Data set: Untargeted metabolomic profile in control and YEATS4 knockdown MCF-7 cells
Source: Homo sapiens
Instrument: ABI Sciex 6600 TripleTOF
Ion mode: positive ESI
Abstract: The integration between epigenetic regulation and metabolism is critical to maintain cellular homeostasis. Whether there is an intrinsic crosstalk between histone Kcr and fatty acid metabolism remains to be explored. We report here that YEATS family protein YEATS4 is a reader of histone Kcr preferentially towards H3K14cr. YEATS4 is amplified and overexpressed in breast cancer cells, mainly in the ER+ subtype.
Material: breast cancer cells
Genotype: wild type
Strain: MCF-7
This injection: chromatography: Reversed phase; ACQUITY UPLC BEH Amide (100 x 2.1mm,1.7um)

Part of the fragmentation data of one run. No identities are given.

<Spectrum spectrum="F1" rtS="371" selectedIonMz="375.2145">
<MZ>60.0459 70.0669 74.0245 86.0613 88.0412 112.0893 113.0735 114.0604 115.0909 116.0715 130.0647 158.0932 175.1230 245.1342 259.1450 340.1750 357.2080 375.2123</MZ>
<h>16 58 20 8 23 16 13 11 16 13 14 31 44 27 8 8 8 100</h>
</Spectrum>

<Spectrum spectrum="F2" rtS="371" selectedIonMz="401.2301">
<MZ>70.0657 112.0893 115.0924 116.0699 130.0567 140.0869 158.0985 175.1230 210.9699 227.1245 254.0125 255.1561 286.1623 304.1674 340.0221 342.1842 375.2232 401.2295</MZ>
<h>22 17 17 20 17 10 13 17 10 10 13 13 53 52 19 13 13 100</h>
</Spectrum>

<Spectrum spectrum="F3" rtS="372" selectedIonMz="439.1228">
<MZ>44.0506 62.0631 126.0760 155.0107 181.0095 198.0625 213.1351 216.0689 224.0554 242.0634 278.9901 285.1100 286.1575 304.1870 335.0312 353.0395 396.0804 401.2295</MZ>
<h>41 33 16 16 25 63 16 100 33 56 16 16 25 16 33 33 33 89</h>
</Spectrum>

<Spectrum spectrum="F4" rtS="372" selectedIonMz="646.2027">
<MZ>198.0566 216.0689 431.1394</MZ>
<h>5 100 6</h>
</Spectrum>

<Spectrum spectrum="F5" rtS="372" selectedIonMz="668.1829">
<MZ>195.0067 216.0709 238.0526 361.0565 392.0436 453.1055 475.0934 493.0763 668.1837</MZ>
<h>6 20 100 3 21 46 7 3 8</h>
</Spectrum>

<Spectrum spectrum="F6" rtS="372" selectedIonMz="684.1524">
<MZ>238.0504 254.0304 355.0836 364.9712 408.0368 469.0841 623.0927 684.1459</MZ>
<h>9 6 4 4 43 100 4 15</h>
</Spectrum>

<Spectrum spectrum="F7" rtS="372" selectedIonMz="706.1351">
<MZ>195.0087 238.0591 254.0349 258.1189 276.0098 337.9572 368.9610 399.0227 408.0396 430.0109 432.3484 469.0932 491.0748 584.0038 645.0932 663.0748 684.1165</MZ>
<h>3 7 10 3 24 5 5 3 5 31 3 18 100 5 3 3 3</h>
</Spectrum>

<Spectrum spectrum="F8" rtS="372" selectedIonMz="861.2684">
<MZ>216.0709 431.1336 491.0779 646.1895</MZ>
<h>23 100 5 7</h>
</Spectrum>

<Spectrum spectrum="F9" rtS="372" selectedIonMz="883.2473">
<MZ>238.0547 392.0631 431.1190 453.1145 668.1727 883.2494</MZ>
<h>24 3 6 100 88 7</h>
</Spectrum>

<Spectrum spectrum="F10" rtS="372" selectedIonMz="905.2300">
<MZ>238.0547 260.0326 453.1145 475.0995 629.0918 668.1764 690.1618 905.2286</MZ>
<h>3 3 11 50 5 8 100 17</h>
</Spectrum>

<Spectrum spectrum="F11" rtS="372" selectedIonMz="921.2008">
<MZ>475.0934 491.0624 690.1581 706.1327 921.2141</MZ>
<h>4 10 10 100 12</h>
</Spectrum>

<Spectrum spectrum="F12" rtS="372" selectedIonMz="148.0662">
<MZ>41.0407 56.0525 84.0484</MZ>
<h>9 23 100</h>
</Spectrum>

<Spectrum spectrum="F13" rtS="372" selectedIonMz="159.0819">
<MZ>56.0504 70.0657 84.0472</MZ>
<h>21 29 100</h>
</Spectrum>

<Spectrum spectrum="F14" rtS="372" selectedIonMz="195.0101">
<MZ>42.0061 45.0336 66.0294 70.0657 75.0789 79.8781 83.0452 84.0381 89.0635 96.0607 131.0635 131.8966 137.9245 138.0318 139.9655 140.1301 140.9581 151.8529</MZ>
<h>43 50 43 100 43 43 50 43 43 50 43 43 43 43 43 43 50 50</h>
</Spectrum>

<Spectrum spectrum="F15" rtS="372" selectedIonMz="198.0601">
<MZ>44.0497 81.0353 85.0305 98.9764 109.0349 153.0659</MZ>
<h>100 18 9 44 9 12</h>
</Spectrum>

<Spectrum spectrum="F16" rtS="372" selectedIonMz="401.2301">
<MZ>70.0680 112.0893 115.0909 116.0760 130.0518 136.9360 197.9893 204.0264 210.9781 254.0192 255.1561 265.9880 286.1670 304.1797 322.0128 340.0169 358.0372 401.2351</MZ>
<h>13 9 13 50 9 9 17 13 23 20 16 16 24 19 21 49 23 100</h>
</Spectrum>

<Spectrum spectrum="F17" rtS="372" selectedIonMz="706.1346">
<MZ>238.0547 254.0281 276.0168 337.9598 368.9448 399.0199 401.2210 430.0080 491.0686 645.0646 667.0325 706.1327</MZ>
<h>10 6 22 4 10 4 6 34 100 6 4 24</h>
</Spectrum>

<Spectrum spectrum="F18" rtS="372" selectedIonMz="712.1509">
<MZ>238.0547 260.0349 430.0167 491.0686 497.0851 651.0680 706.1439 712.1543</MZ>
<h>5 6 3 5 100 3 3 4</h>
</Spectrum>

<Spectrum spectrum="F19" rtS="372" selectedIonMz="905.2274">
<MZ>238.0569 260.0349 475.1026 497.0757 629.1024 690.1581 712.1618</MZ>
<h>3 3 41 12 6 100 3</h>
</Spectrum>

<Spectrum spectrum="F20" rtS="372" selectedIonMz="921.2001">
<MZ>475.0965 491.0624 690.1618 706.1290 921.1885</MZ>
<h>5 7 6 100 12</h>
</Spectrum>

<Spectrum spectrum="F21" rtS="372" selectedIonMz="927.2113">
<MZ>497.0851 651.0859 706.1364 712.1431 927.2126</MZ>
<h>25 4 6 100 28</h>
</Spectrum>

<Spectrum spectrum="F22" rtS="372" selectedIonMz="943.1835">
<MZ>667.0580 712.1581 728.1183 927.1998 943.1744</MZ>
<h>4 5 100 4 31</h>
</Spectrum>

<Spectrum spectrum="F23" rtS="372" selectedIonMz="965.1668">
<MZ>238.0504 453.1055 513.0599 566.9519 627.9925 728.1221 750.0906 904.1169 943.1874 965.1707</MZ>
<h>1 1 1 2 1 8 8 3 2 100</h>
</Spectrum>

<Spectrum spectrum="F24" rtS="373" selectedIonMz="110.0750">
<MZ>42.0370 54.0351 56.0504 66.0351 69.0472 81.0492 82.0569 83.0644 93.0516</MZ>
<h>5 8 91 60 5 24 36 100 36</h>
</Spectrum>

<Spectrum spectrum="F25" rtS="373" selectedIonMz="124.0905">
<MZ>42.0352 56.0515 83.0657 96.0731</MZ>
<h>100 4 4 4</h>
</Spectrum>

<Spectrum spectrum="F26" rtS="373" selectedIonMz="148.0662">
<MZ>41.0398 56.0515 84.0472</MZ>
<h>12 34 100</h>
</Spectrum>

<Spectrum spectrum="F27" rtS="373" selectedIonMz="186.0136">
<MZ>56.0515 84.0472</MZ>
<h>18 100</h>
</Spectrum>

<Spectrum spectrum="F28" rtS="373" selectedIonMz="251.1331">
<MZ>59.0492 68.0511 69.0390 84.0472 85.0305 86.0639 87.0432 95.0126 96.0456 98.0600 102.0593 114.0589 124.0830 130.0535 142.0549 152.0799 216.0958 223.9839</MZ>
<h>7 7 7 65 14 14 7 7 7 14 7 14 7 100 10 17 14 14</h>
</Spectrum>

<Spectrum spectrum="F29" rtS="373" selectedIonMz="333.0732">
<MZ>121.9972 140.0037 168.0014 186.0126 204.0265 297.0428</MZ>
<h>3 15 32 100 5 3</h>
</Spectrum>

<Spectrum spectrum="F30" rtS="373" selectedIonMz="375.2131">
<MZ>60.0459 70.0645 74.0632 112.0938 116.0730 130.0663 140.0037 158.0967 175.1212 186.0146 201.0942 220.0117 227.1246 245.1321 259.1518 340.1750 357.2001 375.2096</MZ>
<h>16 43 12 12 12 16 12 41 44 27 12 12 19 31 12 21 20 100</h>
</Spectrum>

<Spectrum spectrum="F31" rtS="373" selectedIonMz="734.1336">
<MZ>48.0300 60.0579 112.0729 130.0615 158.0967 175.1212 178.8699 201.0922 227.1225 238.0504 245.1431 260.0327 265.8299 375.2096 436.0294 497.0852 673.0824 734.1339</MZ>
<h>2 2 2 2 3 3 2 2 2 2 3 9 2 9 3 35 9 100</h>
</Spectrum>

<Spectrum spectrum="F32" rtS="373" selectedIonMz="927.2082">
<MZ>49.0551 348.0874 439.1162 497.0852 651.0681 712.1394 786.2151 809.2927</MZ>
<h>5 100 25 24 8 81 16 5</h>
</Spectrum>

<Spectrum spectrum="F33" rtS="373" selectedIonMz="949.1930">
<MZ>229.2305 463.9360 497.0820 505.4643 524.5580 534.2360 537.2026 550.9540 612.0114 630.4356 651.1039 673.0751 704.9345 712.1357 734.1339 888.1388 927.2299 949.1877</MZ>
<h>1 1 4 1 1 1 1 3 4 1 1 3 1 8 43 5 4 100</h>
</Spectrum>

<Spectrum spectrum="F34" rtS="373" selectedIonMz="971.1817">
<MZ>95.9216 213.9340 369.8633 497.0883 550.9243 686.2061 726.9547 734.1415 756.1459 756.2734 824.1248 851.1684 863.6165 867.1638 888.1598 949.1834 951.9305 971.1836</MZ>
<h>1 1 1 2 1 1 1 9 1 1 6 1 1 1 1 12 2 100</h>
</Spectrum>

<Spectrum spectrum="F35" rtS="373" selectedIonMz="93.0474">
<MZ>40.9732 42.9080 43.0675 48.0349 53.9184 61.0421 61.9093 64.8924 66.0351 74.0753 75.0899 77.0400 78.0858 79.0013 79.9773 81.9055 85.0564 93.0489</MZ>
<h>43 43 43 43 43 43 43 43 100 43 43 43 43 43 43 43 43 100</h>
</Spectrum>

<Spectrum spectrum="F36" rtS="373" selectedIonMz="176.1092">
<MZ>70.0669 113.0750</MZ>
<h>100 15</h>
</Spectrum>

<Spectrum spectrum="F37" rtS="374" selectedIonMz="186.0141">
<MZ>56.9653 60.0568 70.0680 86.0939 96.0180 100.9888 113.0735 121.9910 140.0070</MZ>
<h>8 5 100 5 5 5 10 10 8</h>
</Spectrum>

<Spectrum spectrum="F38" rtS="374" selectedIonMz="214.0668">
<MZ>60.0557 67.9515 70.0680 71.0751 82.0124 85.0253 93.0448 110.0690 122.0034 136.0461 138.8703 142.9524 145.0114 145.8521 146.8807 147.8805 151.0263 185.9322</MZ>
<h>50 50 100 50 50 50 50 50 50 43 43 50 43 43 43 43 43 50</h>
</Spectrum>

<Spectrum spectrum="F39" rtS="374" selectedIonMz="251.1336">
<MZ>56.0515 68.0535 84.0472 85.0279 86.0613 87.0471 88.0214 98.0628 102.0564 104.0767 114.0559 124.0846 128.0753 130.0519 152.0764 160.1051 216.0978 223.9860</MZ>
<h>17 17 79 17 17 17 17 43 17 17 35 26 26 100 43 17 43 26</h>
</Spectrum>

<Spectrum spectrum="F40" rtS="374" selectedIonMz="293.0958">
<MZ>53.9648 59.0492 67.0969 69.0343 77.0893 84.0459 96.0469 110.0734 122.0174 126.0602 130.0535 147.0817 156.0834 181.0096 205.8835 216.1123 247.1120 293.0934</MZ>
<h>9 9 9 9 9 38 9 19 9 9 47 19 19 8 9 9 9 100</h>
</Spectrum>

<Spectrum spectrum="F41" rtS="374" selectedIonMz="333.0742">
<MZ>121.9926 140.0070 168.0014 186.0146 204.0204 315.0625</MZ>
<h>4 18 30 100 4 4</h>
</Spectrum>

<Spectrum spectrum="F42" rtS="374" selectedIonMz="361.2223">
<MZ>60.0470 74.0607 84.0820 86.0626 101.1103 106.0517 120.0846 129.1080 130.0887 140.0137 147.1192 167.9996 183.9845 186.0146 214.0121 248.1713 343.2119 361.2221</MZ>
<h>34 100 58 25 17 25 25 56 56 25 56 25 25 86 93 42 25 99</h>
</Spectrum>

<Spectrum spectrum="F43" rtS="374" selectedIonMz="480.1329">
<MZ>140.0037 186.0107 204.0285 258.1212 297.0477 315.0601 333.0689</MZ>
<h>6 29 4 4 6 62 100</h>
</Spectrum>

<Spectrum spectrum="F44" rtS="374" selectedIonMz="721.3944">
<MZ>315.0601 333.0714 719.1699 721.3915</MZ>
<h>2 2 1 100</h>
</Spectrum>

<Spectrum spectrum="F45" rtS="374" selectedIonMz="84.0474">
<MZ>41.0398 42.0352 43.0075 44.0152 55.0178 56.0504 84.0472</MZ>
<h>24 6 4 5 5 100 44</h>
</Spectrum>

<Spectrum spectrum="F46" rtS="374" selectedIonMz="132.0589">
<MZ>40.9112 41.0407 42.0361 43.0315 44.0516 56.0536 57.0576 58.0663 62.9308 68.0511 69.0343 70.0680 71.0751 72.0500 84.0459 85.0512 86.0613 87.0589</MZ>
<h>4 31 4 8 83 13 4 21 8 100 4 4 4 4 13 4 49 4</h>
</Spectrum>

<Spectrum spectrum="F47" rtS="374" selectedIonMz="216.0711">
<MZ>44.0506 98.9862</MZ>
<h>100 5</h>
</Spectrum>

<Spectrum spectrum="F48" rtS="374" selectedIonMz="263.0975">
<MZ>60.0448 70.0292 74.0233 84.0485 88.0425 102.0579 111.0591 112.0387 116.0397 130.0583 134.0455 157.0664 185.0631</MZ>
<h>100 6 27 6 44 36 6 11 11 6 14 6 6</h>
</Spectrum>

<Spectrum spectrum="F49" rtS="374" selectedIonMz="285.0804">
<MZ>60.0459 68.0523 70.0645 74.0390 85.0733 91.8651 98.0669 102.0522 110.0719 120.0862 134.0504 139.0061 140.0054 149.0947 152.0331 156.0413 168.0014 280.9230</MZ>
<h>100 50 100 50 50 50 50 50 100 50 50 50 50 50 100 100 100 100</h>
</Spectrum>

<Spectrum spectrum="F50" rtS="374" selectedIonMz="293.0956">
<MZ>42.9983 58.0674 84.0459 110.0793 112.0789 130.0567 141.1084 141.8472 147.0851 156.0887 161.0865 183.1182 192.0020 203.0660 215.1073 223.8956 247.1120 293.0958</MZ>
<h>8 39 48 8 8 89 8 8 16 8 8 8 8 8 8 8 8 100</h>
</Spectrum>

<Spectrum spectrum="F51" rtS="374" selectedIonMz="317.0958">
<MZ>84.0845 114.0574 124.0266 126.0413 129.1064 130.0919 147.1175 163.0742 170.0478 186.1315 189.0573 204.1449 207.0709 235.0589 253.0748 254.0640 281.0832 299.0858</MZ>
<h>49 15 10 10 53 30 38 10 10 20 49 30 20 100 61 15 20 15</h>
</Spectrum>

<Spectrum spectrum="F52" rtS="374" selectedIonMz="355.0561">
<MZ>86.0952 141.1117 147.0903 180.0031 183.0897 184.0798 189.9840 207.9961 235.0632 292.0261 319.0062 320.0186 337.0459 338.0270</MZ>
<h>6 6 6 6 6 9 6 100 6 6 6 6 6 6</h>
</Spectrum>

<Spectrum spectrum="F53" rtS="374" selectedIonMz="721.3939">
<MZ>78.8751 102.9457 112.0253 130.0502 208.0022 237.1362 252.8603 275.9981 282.0099 316.6736 338.0063 342.6966 345.1412 501.5444 536.8345 574.0717 589.3550 721.3951</MZ>
<h>1 1 1 1 1 1 1 1 1 1 1 1 1 1 1 1 1 100</h>
</Spectrum>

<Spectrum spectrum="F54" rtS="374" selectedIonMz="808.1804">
<MZ>69.0133 100.9690 222.8286 250.1078 256.0998 288.0697 361.8501 370.0443 409.0395 441.0384 450.0444 457.8926 461.1040 559.0954 655.0761 673.1334 721.3876 808.1736</MZ>
<h>4 4 4 8 4 4 4 4 4 4 8 4 92 8 8 8 97 100</h>
</Spectrum>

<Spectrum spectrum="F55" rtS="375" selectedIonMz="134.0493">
<MZ>40.0688 41.0380 43.0186 45.9007 52.9568 54.0444 55.0449 57.0364 61.0124 61.9413 63.9719 64.9275 70.0316 70.9650 71.8795 72.0464 74.0245 75.0388</MZ>
<h>43 43 50 43 43 43 43 43 43 43 43 100 43 43 43 43 43 43</h>
</Spectrum>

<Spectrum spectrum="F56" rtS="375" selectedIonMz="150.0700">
<MZ>41.0389 42.0434 56.0515 57.0534 58.0567 84.0459 85.0486 86.0521 87.0392 104.0638</MZ>
<h>22 3 35 14 3 100 14 49 3 4</h>
</Spectrum>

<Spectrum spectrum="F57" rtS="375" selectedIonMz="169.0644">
<MZ>41.0398 55.0480 68.0535 84.0459 85.0448 86.0521 93.0543 94.0684 95.0647 96.0456 98.0489 106.0690 108.0568 123.0738 124.0814 134.0650 141.1401 152.0764</MZ>
<h>20 10 20 40 10 20 10 10 10 100 20 10 10 20 10 71 10 20</h>
</Spectrum>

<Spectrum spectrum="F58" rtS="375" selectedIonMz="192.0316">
<MZ>42.0343 53.9060 57.0364 58.9953 62.9843 73.0099 82.0658 86.9907 88.0438 91.0600 93.0502 100.0236 101.1371 103.0313 104.9992 117.8497 123.9922 134.0504</MZ>
<h>67 33 33 100 67 33 33 67 67 33 33 67 33 33 33 33 33 33</h>
</Spectrum>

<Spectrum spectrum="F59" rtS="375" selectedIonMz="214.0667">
<MZ>70.0645 71.0668 82.0785 83.0606 95.0647 129.0186 132.8636 135.9019 139.1287 141.0015 147.0834 148.0189 148.8940 151.0228 152.8538 154.0952 155.0860 214.0656</MZ>
<h>100 50 25 25 25 21 21 21 21 21 21 21 21 25 25 21 21 25</h>
</Spectrum>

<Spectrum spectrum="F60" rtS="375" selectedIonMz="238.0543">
<MZ>57.0332 59.0525 68.0511 77.0301 87.0471 115.0396 125.0759 126.0586 130.0278 132.0435 164.1096 176.9952 179.1218 181.0757 195.0146 202.1039 203.1021 221.0949</MZ>
<h>25 25 50 25 25 25 50 100 25 25 25 50 25 25 100 25 25 25</h>
</Spectrum>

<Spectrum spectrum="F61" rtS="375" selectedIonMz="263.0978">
<MZ>43.0186 60.0459 74.0245 84.0497 85.0331 88.0425 102.0550 111.0606 112.0447 116.0366 130.0535 134.0471 157.0664</MZ>
<h>4 100 25 4 7 33 28 4 4 9 9 9 4</h>
</Spectrum>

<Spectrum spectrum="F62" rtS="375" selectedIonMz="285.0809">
<MZ>60.0481 70.0669 71.0715 73.0111 83.0670 86.0991 87.0563 88.0372 93.0462 98.0600 103.0227 110.0734 111.0591 156.0272 168.0014 170.0478 186.0184 268.1009</MZ>
<h>50 50 25 25 25 25 25 50 25 50 25 100 25 100 75 50 50 50</h>
</Spectrum>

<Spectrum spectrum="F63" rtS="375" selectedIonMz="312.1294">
<MZ>58.0663 71.0704 73.0291 74.0233 82.8967 84.0459 86.0639 95.0688 130.0551 144.0669 152.0348 183.0802 219.0768 237.0930 250.1145 267.1031 294.1216 312.1333</MZ>
<h>83 8 16 8 16 32 8 8 24 16 24 32 16 16 16 100 32 40</h>
</Spectrum>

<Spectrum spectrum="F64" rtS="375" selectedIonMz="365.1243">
<MZ>59.0017 76.0207 130.0518 133.0467 142.0331 144.0180 145.0639 162.0278 170.0349 171.0774 179.0560 187.0645 203.0580 227.0610 236.0813 245.0771 267.0985 347.1022</MZ>
<h>15 38 15 88 15 15 10 100 10 10 68 15 29 10 15 10 10 15</h>
</Spectrum>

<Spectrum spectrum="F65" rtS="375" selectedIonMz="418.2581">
<MZ>70.0704 76.0257 175.1156 179.0541 185.0976 211.1619 227.1224 228.1041 244.1495 245.0683 298.1945 309.1683 314.1975 326.2026 359.2136 365.1296 401.2379 418.2603</MZ>
<h>5 3 13 5 5 5 34 5 19 5 5 5 11 8 5 11 5 100</h>
</Spectrum>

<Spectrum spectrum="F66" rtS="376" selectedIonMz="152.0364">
<MZ>42.9642 43.9062 46.0188 47.9482 50.0136 54.0836 54.9209 56.0515 57.0523 65.0407 77.0399 79.0575 84.0471 92.0255 106.0690 107.0759 108.1284 139.0044</MZ>
<h>21 21 21 21 25 21 21 21 21 25 25 25 25 25 100 100 25 25</h>
</Spectrum>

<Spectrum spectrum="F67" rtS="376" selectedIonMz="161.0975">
<MZ>42.0379 43.0186 45.0402 55.0532 56.0578 58.0684 60.0764 66.0363 70.0680 72.0798 74.0644 78.0299 84.0575 98.0934 100.0588 101.0834 120.0677 152.8469</MZ>
<h>50 43 50 100 100 100 100 50 50 50 50 50 50 50 50 50 50 50</h>
</Spectrum>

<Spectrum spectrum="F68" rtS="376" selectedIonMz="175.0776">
<MZ>56.0504 60.0557 68.0523 70.0657 83.0618 84.0471 98.0641 101.0212 116.0714</MZ>
<h>5 7 3 100 22 36 3 3 6</h>
</Spectrum>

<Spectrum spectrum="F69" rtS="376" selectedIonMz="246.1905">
<MZ>84.0832 129.1064</MZ>
<h>100 5</h>
</Spectrum>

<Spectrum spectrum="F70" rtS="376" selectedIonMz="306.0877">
<MZ>56.9695 59.0600 74.0099 76.0403 84.0845 85.0409 92.0174 102.0848 112.0461 113.0406 130.0518 131.0490 160.0091 177.0438 185.0402 186.0318 215.0990 243.0505</MZ>
<h>9 9 9 18 45 45 27 9 9 36 68 36 18 100 18 27 18 36</h>
</Spectrum>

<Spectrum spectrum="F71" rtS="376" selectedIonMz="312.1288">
<MZ>40.9264 58.9942 70.9720 74.0184 78.0212 110.0734 111.0753 131.0506 152.0365 157.0858 162.0797 164.9370 183.0839 210.0890 267.1008 294.1216 295.1010 312.1283</MZ>
<h>13 27 13 13 27 27 27 27 27 27 27 27 67 27 100 27 27 53</h>
</Spectrum>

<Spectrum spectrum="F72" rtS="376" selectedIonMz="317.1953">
<MZ>44.0506 46.0674 84.0832 86.0600 101.1131 114.0574 129.1064 130.0919 141.1100 147.1175 169.1034 186.1334 187.1183 189.0534 204.1429 235.0675 255.1179 317.1964</MZ>
<h>10 10 74 30 10 25 100 52 10 32 14 30 14 28 59 36 14 22</h>
</Spectrum>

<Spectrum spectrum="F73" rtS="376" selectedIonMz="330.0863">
<MZ>98.0210 98.9890 110.0247 119.0856 152.0348 201.0364 237.0497 251.0800 255.0505 256.0233 267.0503 273.0618 278.0823 285.0626 296.1013 312.0687 313.0600 330.0823</MZ>
<h>14 9 9 9 39 50 14 14 23 18 18 35 18 100 14 31 46 91</h>
</Spectrum>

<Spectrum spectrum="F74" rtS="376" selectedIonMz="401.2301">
<MZ>70.0704 84.0459 85.0292 91.0372 102.0550 112.0923 115.0924 116.0730 130.0534 213.1310 250.1034 255.1516 258.1685 286.1622 304.1723 340.0246 342.1868 401.2322</MZ>
<h>7 7 7 7 7 25 11 25 11 11 11 14 11 22 33 14 11 100</h>
</Spectrum>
